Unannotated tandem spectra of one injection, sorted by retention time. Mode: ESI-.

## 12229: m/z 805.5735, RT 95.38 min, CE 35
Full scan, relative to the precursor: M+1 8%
280.8989 1
743.5490 10
744.7188 36
745.6079 100
759.3864 25
785.1512 1
786.1964 1
788.3109 1

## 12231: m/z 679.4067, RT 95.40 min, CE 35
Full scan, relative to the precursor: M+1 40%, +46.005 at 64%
211.1164 100
212.0460 54
213.1584 21
249.2129 69
250.2968 100
251.2597 18
253.1777 7
255.2393 8
281.1203 14
380.9822 12
400.0721 6
415.4490 16
429.1347 17
430.2463 36
431.3564 32
443.3727 6
445.2930 6
447.2771 17
448.2202 43
449.2975 59
480.9667 7
485.2896 6
486.2200 6
487.1276 8
565.5483 6
601.8519 4
605.3051 5
619.5191 6
621.5677 6
622.4708 8
639.2985 5
645.3967 4
650.5732 7
663.2711 11
663.9103 8
664.7039 4

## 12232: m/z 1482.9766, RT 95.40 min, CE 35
996.3990 57
1160.3745 59
1268.7357 100

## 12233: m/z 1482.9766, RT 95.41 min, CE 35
814.9159 45
1097.7053 37
1189.2297 23
1336.7474 67
1337.7422 33
1339.7769 100
1423.3944 31

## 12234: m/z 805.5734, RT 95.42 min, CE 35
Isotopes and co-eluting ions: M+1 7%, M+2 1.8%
255.1583 1
649.6504 1
713.7264 1
743.3816 5
744.5723 25
745.5412 100
758.7286 4
759.4963 36
777.6151 2

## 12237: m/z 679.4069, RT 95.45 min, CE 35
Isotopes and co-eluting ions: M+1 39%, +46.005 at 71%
211.1054 100
212.2562 1
235.1188 4
249.1829 89
250.2720 1
253.0609 8
399.4637 2
411.3670 1
415.4434 35
416.5060 5
425.4819 2
429.2750 59
430.3672 1
443.3558 10
447.1880 58
461.3314 4
485.0298 12
635.4516 3
651.3106 2
661.3988 5

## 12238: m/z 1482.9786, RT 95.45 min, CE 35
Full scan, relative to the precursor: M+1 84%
728.1414 100
798.3114 60
1169.9280 80
1197.4995 49

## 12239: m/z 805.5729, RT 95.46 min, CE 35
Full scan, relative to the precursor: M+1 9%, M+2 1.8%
241.1357 1
280.3311 1
742.4276 3
743.4156 6
744.5420 30
745.4899 100
759.4037 5

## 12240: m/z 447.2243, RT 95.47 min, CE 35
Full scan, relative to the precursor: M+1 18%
183.1681 2
185.0336 1
193.1505 1
211.0987 98
235.1020 1
253.1313 23
279.2234 100
403.1307 1
429.3201 1

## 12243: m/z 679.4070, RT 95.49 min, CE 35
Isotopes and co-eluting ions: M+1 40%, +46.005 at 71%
211.1413 100
212.1340 1
235.1630 2
249.1759 82
250.2144 3
253.0575 9
355.3102 1
399.4504 3
400.3425 1
415.4221 33
425.4769 2
429.2509 58
443.2841 10
447.2303 53
448.1625 1
461.4619 3
485.0323 17
635.3965 3
651.4922 1
661.4908 6

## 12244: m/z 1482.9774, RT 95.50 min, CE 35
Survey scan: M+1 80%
978.2635 100
1251.6432 98
1289.3942 65
1463.7584 86

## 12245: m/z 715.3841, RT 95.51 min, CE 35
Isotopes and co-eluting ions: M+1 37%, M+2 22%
211.1290 6
254.2421 2
255.1485 7
279.1478 3
329.2274 2
332.7659 1
429.3417 7
447.2350 11
459.1290 2
461.5068 7
485.1227 3
499.5230 1
584.4702 1
643.4575 2
651.5665 1
669.5281 2
671.5661 5
679.2531 100
695.3228 1
699.8028 7

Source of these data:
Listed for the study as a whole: Petroselinum crispum, blank sample
Mass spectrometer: LTQ-FT (Thermo Fisher Scientific)
Sample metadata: cultivar: Paramount; treatment: greenhouse grown, 34S labeled; organism: Petroselinum crispum; tissue: shoot
Study: LC-MS analysis of parsley
Repository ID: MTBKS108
